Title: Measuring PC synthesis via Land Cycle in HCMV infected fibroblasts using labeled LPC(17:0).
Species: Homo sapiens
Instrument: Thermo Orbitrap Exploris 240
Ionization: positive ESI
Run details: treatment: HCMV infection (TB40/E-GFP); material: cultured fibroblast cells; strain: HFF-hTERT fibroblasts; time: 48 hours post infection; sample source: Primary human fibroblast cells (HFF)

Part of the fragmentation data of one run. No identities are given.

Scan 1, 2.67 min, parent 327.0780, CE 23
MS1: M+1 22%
(94.9589,3)
(95.9932,3)
(109.0289,3)
(120.0903,2)
(125.0401,3)
(141.1620,3)
(155.9043,3)
(157.0982,3)
(228.9624,4)
(315.2921,3)
(320.2630,4)
(327.0781,100)

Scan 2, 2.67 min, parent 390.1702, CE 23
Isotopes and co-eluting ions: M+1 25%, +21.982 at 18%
(53.9828,81)
(58.9497,76)
(65.8965,77)
(135.1349,90)
(268.0972,100)

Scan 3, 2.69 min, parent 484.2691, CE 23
(70.8872,55)
(87.0140,59)
(88.8686,57)
(96.8606,54)
(202.0894,100)
(283.0448,71)
(446.1780,65)

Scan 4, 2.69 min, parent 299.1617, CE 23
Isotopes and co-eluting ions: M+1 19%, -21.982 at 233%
(225.1280,32)
(299.1631,100)

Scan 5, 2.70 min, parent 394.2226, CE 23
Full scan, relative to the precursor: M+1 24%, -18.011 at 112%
(54.9744,28)
(55.0179,39)
(155.1068,34)
(176.0130,29)
(225.1119,100)
(252.2434,29)
(290.3293,30)

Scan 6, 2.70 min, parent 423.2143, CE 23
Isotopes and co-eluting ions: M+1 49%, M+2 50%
(55.9029,7)
(57.9467,6)
(62.0648,7)
(75.9013,6)
(90.8956,8)
(177.8724,7)
(189.8907,8)
(304.0514,8)
(363.0789,9)
(423.2137,100)

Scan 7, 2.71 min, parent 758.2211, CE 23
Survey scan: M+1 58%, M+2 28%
(80.9479,7)
(167.0556,7)
(221.0851,11)
(225.0437,10)
(239.0949,9)
(281.0507,36)
(295.1029,11)
(299.0616,100)
(341.0189,10)
(355.0703,42)
(359.0298,32)
(415.0364,42)
(429.0888,63)
(503.1080,52)

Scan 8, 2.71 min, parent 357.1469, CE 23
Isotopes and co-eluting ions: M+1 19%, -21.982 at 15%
(190.1524,5)
(202.0895,9)
(357.1466,100)

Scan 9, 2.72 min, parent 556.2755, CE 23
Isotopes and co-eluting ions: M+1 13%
(185.1560,49)
(202.0896,100)
(331.0990,56)
(356.0264,56)
(380.6767,51)
(424.5219,60)
(430.0321,50)

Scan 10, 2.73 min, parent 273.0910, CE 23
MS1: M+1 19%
(228.9690,6)
(273.0909,100)

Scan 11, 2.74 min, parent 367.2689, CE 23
(106.9137,5)
(176.1434,100)
(190.0862,59)
(202.0661,8)
(294.1852,58)
(322.1797,43)

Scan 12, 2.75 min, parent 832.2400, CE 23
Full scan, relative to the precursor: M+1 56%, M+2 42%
(105.0283,11)
(118.0283,11)
(130.9489,10)
(189.0646,10)
(221.0843,19)
(239.0956,11)
(281.0512,20)
(299.0620,44)
(324.1528,10)
(355.0698,100)
(415.0380,18)
(487.4298,12)
(633.3183,12)
(698.0377,11)

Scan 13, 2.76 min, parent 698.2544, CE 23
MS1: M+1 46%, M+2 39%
(80.9480,95)
(221.0841,100)
(224.7469,67)
(369.1223,93)
(369.2468,84)
(599.4963,67)

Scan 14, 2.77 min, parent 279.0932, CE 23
(202.0660,11)
(255.0417,5)
(279.0932,100)

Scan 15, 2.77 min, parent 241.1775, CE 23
(124.1546,5)
(140.1663,5)
(176.8249,5)
(228.9657,7)
(241.1777,100)

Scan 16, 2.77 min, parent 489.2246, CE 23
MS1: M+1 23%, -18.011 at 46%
(86.8747,5)
(89.0276,6)
(105.0243,5)
(107.9283,5)
(206.1905,5)
(355.8824,5)
(420.0738,5)
(489.2218,100)

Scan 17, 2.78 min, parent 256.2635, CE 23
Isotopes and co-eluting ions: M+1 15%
(256.2633,100)

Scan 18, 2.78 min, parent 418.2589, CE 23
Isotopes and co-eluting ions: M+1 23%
(54.1932,100)
(63.6285,94)
(64.6879,97)
(69.7995,93)
(92.4726,95)
(106.2823,100)
(109.7565,92)
(121.1818,96)
(128.4412,100)
(181.0047,92)

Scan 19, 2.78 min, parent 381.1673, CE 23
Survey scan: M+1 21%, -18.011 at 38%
(59.3520,6)
(65.6417,7)
(82.9161,7)
(125.7112,6)
(150.6907,6)
(283.4043,7)
(372.5333,6)
(381.1693,100)

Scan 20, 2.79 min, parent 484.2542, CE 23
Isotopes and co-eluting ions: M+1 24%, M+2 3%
(54.9644,82)
(75.5731,100)
(119.3523,100)
(195.5140,94)

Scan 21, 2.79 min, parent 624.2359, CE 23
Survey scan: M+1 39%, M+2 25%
(66.9409,82)
(67.1452,78)
(98.5312,81)
(108.6518,95)
(239.4309,79)
(249.3856,95)
(255.1342,82)
(304.5885,80)
(455.2885,100)

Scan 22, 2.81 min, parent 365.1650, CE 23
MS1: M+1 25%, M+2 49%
(76.0101,5)
(157.0056,7)
(202.0894,10)
(365.1646,100)

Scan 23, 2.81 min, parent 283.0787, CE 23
(114.8484,2)
(241.0683,6)
(275.7950,3)
(283.0785,100)

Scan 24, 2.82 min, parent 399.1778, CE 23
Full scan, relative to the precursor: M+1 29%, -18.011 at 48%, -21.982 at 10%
(79.9110,2)
(142.1151,2)
(172.0277,2)
(227.8051,2)
(399.1774,100)

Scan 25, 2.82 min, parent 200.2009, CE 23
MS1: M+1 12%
(88.0757,1)
(200.2008,100)

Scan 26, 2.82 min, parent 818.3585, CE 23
(100.8872,10)
(113.0597,100)
(173.0960,11)
(195.7706,10)
(408.7652,11)
(445.2660,11)
(603.9633,12)
(729.3076,12)
(778.9036,13)

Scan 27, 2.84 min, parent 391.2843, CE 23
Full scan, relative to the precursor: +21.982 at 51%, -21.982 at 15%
(57.0901,21)
(68.4417,20)
(74.7783,20)
(87.1847,21)
(90.2995,22)
(109.8394,19)
(202.0777,100)
(222.3512,21)

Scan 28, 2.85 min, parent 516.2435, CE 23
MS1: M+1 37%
(202.0777,2)
(516.2427,100)

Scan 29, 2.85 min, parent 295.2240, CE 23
(129.9630,13)
(202.0779,63)
(295.2247,100)

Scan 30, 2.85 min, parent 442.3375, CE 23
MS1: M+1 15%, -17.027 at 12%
(202.0776,100)
(203.0830,17)
(216.8770,17)
(388.7044,19)

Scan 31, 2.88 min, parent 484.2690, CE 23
(58.9328,20)
(103.1049,16)
(137.0223,15)
(167.8808,19)
(202.0779,100)
(484.2752,51)

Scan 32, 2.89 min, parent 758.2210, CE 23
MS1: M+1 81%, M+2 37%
(80.9478,10)
(149.0450,17)
(221.0847,16)
(239.0958,14)
(281.0505,40)
(295.1032,9)
(299.0616,100)
(341.0197,13)
(355.0692,41)
(359.0284,42)
(415.0360,41)
(429.0889,65)
(503.1071,51)
(758.2216,8)

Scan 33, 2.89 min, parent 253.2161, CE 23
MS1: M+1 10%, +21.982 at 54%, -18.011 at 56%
(157.0722,19)
(162.0085,18)
(253.2139,100)

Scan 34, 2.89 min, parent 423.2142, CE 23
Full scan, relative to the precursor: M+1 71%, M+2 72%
(53.9641,7)
(126.1638,8)
(201.0968,8)
(273.3071,7)
(330.9274,7)
(388.9639,7)
(423.2134,100)

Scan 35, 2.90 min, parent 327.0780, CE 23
(53.9845,5)
(81.9045,5)
(117.1305,5)
(142.0001,6)
(187.0019,6)
(228.9635,6)
(282.1130,5)
(319.8422,6)
(327.0782,100)

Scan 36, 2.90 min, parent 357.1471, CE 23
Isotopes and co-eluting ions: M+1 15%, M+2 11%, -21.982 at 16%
(73.0467,5)
(149.0203,6)
(187.9627,4)
(246.2158,5)
(285.8182,4)
(287.0079,5)
(357.1466,100)

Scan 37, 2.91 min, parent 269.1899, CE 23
(243.8808,5)
(269.1900,100)

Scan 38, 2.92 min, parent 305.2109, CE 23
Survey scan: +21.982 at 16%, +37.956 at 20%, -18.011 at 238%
(101.9173,19)
(223.1490,21)
(305.2092,100)

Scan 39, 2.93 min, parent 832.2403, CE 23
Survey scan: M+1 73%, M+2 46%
(103.0459,10)
(132.8339,9)
(202.0893,16)
(221.0843,10)
(239.0954,22)
(253.1222,9)
(281.0508,10)
(299.0621,28)
(355.0701,100)
(415.0374,12)
(429.0880,11)
(495.8593,10)
(557.8047,10)
(672.7592,9)

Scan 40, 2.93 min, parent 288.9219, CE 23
(110.9464,40)
(117.8660,40)
(202.0894,77)
(220.9349,53)
(243.2109,57)
(271.2056,100)

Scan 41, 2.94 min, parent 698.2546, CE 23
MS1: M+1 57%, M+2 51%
(75.0367,100)
(87.0076,92)
(95.8970,99)
(106.1184,88)

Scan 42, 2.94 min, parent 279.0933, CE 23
(71.9877,5)
(261.2219,6)
(279.0933,100)

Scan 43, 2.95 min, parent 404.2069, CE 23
(56.9358,96)
(115.0412,100)
(133.9583,97)
(160.1274,97)

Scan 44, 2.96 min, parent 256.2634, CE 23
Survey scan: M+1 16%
(256.2633,100)

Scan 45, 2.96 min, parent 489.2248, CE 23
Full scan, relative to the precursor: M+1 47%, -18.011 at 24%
(62.9586,5)
(202.0894,9)
(216.1905,5)
(489.2249,100)

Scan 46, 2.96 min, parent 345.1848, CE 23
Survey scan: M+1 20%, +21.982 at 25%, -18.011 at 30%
(88.9784,100)
(108.1054,76)
(116.9258,88)
(310.7303,76)

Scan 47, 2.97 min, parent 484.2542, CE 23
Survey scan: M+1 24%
(72.9226,75)
(72.9622,68)
(164.1292,76)
(181.0326,100)
(193.9891,79)
(194.0909,72)
(282.0782,80)
(297.8898,84)

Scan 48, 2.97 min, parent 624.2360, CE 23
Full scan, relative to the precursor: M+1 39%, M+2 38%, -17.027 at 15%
(119.8527,74)
(157.1595,94)
(168.1013,80)
(197.1167,100)
(228.9662,90)
(290.3619,88)
(342.1876,90)
(383.2633,78)

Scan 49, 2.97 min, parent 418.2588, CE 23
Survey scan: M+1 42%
(54.0682,89)
(94.9792,80)
(99.1187,78)
(176.8701,87)
(255.3185,84)
(353.3419,100)
(354.3394,87)
(416.0677,91)

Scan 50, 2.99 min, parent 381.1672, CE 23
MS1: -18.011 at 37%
(50.0661,6)
(75.9667,7)
(86.0346,6)
(117.9810,7)
(185.1282,6)
(194.8811,7)
(228.9633,7)
(347.2979,7)
(381.1685,100)

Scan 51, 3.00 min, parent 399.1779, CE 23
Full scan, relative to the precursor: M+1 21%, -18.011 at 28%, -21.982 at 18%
(80.9479,2)
(99.0447,2)
(99.9043,2)
(184.0673,2)
(399.1776,100)

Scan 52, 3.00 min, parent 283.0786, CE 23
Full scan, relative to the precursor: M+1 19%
(54.8998,4)
(78.0433,4)
(241.0677,5)
(283.0785,100)

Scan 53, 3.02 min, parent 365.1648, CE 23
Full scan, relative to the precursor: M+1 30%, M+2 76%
(58.3959,9)
(90.0921,8)
(97.2297,8)
(126.7608,8)
(154.4331,11)
(365.1651,100)

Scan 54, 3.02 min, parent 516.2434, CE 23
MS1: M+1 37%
(516.2429,100)

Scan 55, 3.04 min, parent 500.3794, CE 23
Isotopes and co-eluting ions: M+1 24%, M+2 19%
(72.0488,92)
(113.0755,100)
(228.9553,80)
(268.8647,76)
(374.9234,85)
(479.9062,86)

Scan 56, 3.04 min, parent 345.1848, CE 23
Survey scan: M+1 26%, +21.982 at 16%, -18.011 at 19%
(68.0615,71)
(164.0117,72)
(178.9800,60)
(193.0911,68)
(203.0704,100)
(323.0034,71)

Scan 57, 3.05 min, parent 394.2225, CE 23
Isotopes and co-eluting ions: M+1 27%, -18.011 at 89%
(52.9463,96)
(139.1114,87)
(170.9075,94)
(171.8882,100)
(179.9252,79)
(191.8178,96)
(209.2095,86)

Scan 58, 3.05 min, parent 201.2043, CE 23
(51.9157,1)
(201.2044,100)

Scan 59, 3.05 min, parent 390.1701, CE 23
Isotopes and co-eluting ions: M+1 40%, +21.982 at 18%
(102.0928,77)
(158.0314,87)
(246.2806,84)
(268.0965,100)

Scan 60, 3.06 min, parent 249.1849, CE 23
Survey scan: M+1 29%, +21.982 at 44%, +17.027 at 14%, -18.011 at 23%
(63.9573,5)
(157.0844,5)
(186.8013,4)
(202.2433,5)
(249.1844,100)

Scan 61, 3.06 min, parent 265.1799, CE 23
(73.9750,5)
(78.0691,6)
(152.8275,6)
(248.0910,6)
(265.1792,100)

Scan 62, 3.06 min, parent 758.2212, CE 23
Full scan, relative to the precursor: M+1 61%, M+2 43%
(80.9480,10)
(149.0454,7)
(167.0557,12)
(221.0839,21)
(239.0953,13)
(281.0507,30)
(295.1025,8)
(299.0616,100)
(341.0182,10)
(355.0703,48)
(359.0282,32)
(415.0368,42)
(429.0879,50)
(503.1075,46)

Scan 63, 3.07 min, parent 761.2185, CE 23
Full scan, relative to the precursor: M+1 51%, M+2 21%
(80.9479,89)
(82.9451,49)
(106.0876,45)
(228.9617,40)
(285.7406,42)
(299.0615,100)
(301.0590,62)
(327.2372,45)
(355.0686,54)
(432.0893,59)
(477.3659,45)
(506.1044,72)

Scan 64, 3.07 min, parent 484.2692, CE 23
(61.0434,49)
(116.8466,56)
(128.0813,47)
(128.1498,56)
(144.9655,50)
(153.0322,50)
(184.1264,55)
(403.8165,53)
(472.6515,57)
(484.2741,100)

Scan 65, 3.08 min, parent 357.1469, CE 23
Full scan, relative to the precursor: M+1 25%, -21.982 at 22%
(100.8575,5)
(179.2251,5)
(228.9604,5)
(357.1469,100)

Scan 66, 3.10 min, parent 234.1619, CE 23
(118.0219,9)
(163.1482,14)
(181.1585,9)
(198.1851,14)
(213.1475,7)
(234.1616,100)

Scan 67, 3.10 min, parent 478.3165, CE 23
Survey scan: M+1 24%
(59.9346,20)
(94.0848,17)
(202.0775,100)
(206.9266,17)
(265.7947,18)
(300.0057,15)

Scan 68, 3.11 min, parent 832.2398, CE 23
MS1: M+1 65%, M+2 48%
(202.0778,64)
(203.0832,9)
(221.0848,26)
(228.9710,17)
(281.0510,17)
(289.0037,10)
(299.0612,21)
(355.0700,100)
(415.0384,16)
(429.0891,17)
(433.0361,10)
(433.9028,10)
(483.7397,10)

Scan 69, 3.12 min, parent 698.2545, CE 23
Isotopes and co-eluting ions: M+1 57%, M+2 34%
(83.0757,16)
(180.8216,18)
(202.0780,100)
(221.0846,17)
(231.2066,16)
(369.1222,16)
(535.5356,14)
(557.5779,16)
(657.2140,16)
(667.0434,16)

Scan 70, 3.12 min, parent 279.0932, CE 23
(86.0122,6)
(90.8676,5)
(125.1098,5)
(202.0780,22)
(279.0933,100)

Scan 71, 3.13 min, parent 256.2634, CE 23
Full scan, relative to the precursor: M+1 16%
(202.0777,1)
(256.2633,100)

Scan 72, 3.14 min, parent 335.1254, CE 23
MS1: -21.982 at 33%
(138.9786,6)
(148.1794,8)
(202.0777,46)
(335.1256,100)

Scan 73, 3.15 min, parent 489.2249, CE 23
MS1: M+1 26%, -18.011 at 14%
(160.9656,5)
(167.9078,5)
(228.9699,6)
(489.2244,100)

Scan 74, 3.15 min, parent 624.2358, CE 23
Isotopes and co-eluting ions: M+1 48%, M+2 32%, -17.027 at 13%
(129.0376,85)
(149.9061,86)
(228.9624,100)
(272.8219,80)
(321.1381,94)
(389.0151,92)

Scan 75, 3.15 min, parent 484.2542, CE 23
(56.0325,82)
(69.0808,86)
(92.9474,75)
(227.1494,82)
(403.1745,100)

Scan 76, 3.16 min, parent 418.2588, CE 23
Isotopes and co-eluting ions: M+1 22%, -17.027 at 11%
(62.9010,96)
(107.8858,100)
(183.7763,89)

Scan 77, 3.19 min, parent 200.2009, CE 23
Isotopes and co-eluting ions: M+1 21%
(88.0758,1)
(200.2008,100)

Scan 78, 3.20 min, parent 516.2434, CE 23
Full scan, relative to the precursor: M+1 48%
(86.9426,1)
(272.2046,1)
(339.7507,1)
(414.0399,1)
(516.2429,100)

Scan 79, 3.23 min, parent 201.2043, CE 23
(107.9449,1)
(110.0137,1)
(201.2044,100)

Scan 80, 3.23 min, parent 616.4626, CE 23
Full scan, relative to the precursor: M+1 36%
(117.0910,100)
(165.9743,79)
(228.9664,78)
(253.1328,73)
(380.1823,77)
(553.4004,75)

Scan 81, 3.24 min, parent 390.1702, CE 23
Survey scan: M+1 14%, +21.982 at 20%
(88.9783,88)
(97.9950,81)
(181.1856,99)
(238.8144,100)

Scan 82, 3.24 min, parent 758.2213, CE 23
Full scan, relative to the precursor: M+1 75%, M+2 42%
(80.9479,10)
(149.0447,11)
(221.0850,22)
(228.9610,12)
(239.0953,17)
(281.0502,37)
(295.1040,9)
(299.0617,100)
(341.0198,13)
(355.0698,43)
(359.0275,32)
(415.0375,44)
(429.0895,60)
(503.1068,60)

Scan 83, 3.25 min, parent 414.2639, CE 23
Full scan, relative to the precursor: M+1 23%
(61.9430,50)
(65.0835,45)
(228.9626,57)
(299.3681,39)
(312.8419,42)
(414.2684,100)

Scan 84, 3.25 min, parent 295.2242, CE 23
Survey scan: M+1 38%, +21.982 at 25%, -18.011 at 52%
(183.9681,13)
(202.0659,24)
(217.1019,42)
(228.9608,16)
(246.0602,14)
(295.2249,100)

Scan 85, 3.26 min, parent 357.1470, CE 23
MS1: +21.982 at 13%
(73.0468,8)
(132.9781,7)
(151.8984,6)
(223.7654,6)
(287.0061,11)
(357.1469,100)

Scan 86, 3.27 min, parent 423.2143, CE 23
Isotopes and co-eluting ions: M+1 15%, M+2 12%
(67.9944,6)
(202.0894,12)
(228.9625,11)
(319.9604,6)
(423.2138,100)

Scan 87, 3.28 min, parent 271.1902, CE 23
(128.0384,6)
(168.1655,5)
(168.9542,5)
(173.7976,5)
(219.9146,5)
(271.1901,100)

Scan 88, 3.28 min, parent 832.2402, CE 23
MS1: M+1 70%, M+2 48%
(104.1161,10)
(107.9669,11)
(202.0893,17)
(221.0848,13)
(228.9631,18)
(239.0958,12)
(281.0512,11)
(299.0618,23)
(355.0693,100)
(359.0292,13)
(415.0360,12)
(429.0888,18)
(622.8009,9)
(639.6109,9)

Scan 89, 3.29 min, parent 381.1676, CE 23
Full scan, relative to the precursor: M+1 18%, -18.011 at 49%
(58.0796,6)
(228.9643,11)
(243.8252,5)
(302.9274,6)
(324.3859,6)
(381.1677,100)

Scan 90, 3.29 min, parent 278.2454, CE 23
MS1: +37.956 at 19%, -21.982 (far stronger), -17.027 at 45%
(80.0534,34)
(122.8378,37)
(278.2463,100)

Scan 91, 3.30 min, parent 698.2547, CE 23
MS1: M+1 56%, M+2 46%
(89.9792,66)
(95.8871,79)
(97.0255,69)
(99.0540,73)
(228.9678,100)
(338.3546,70)
(401.4142,71)
(464.9097,75)
(565.2999,72)
(647.3535,68)
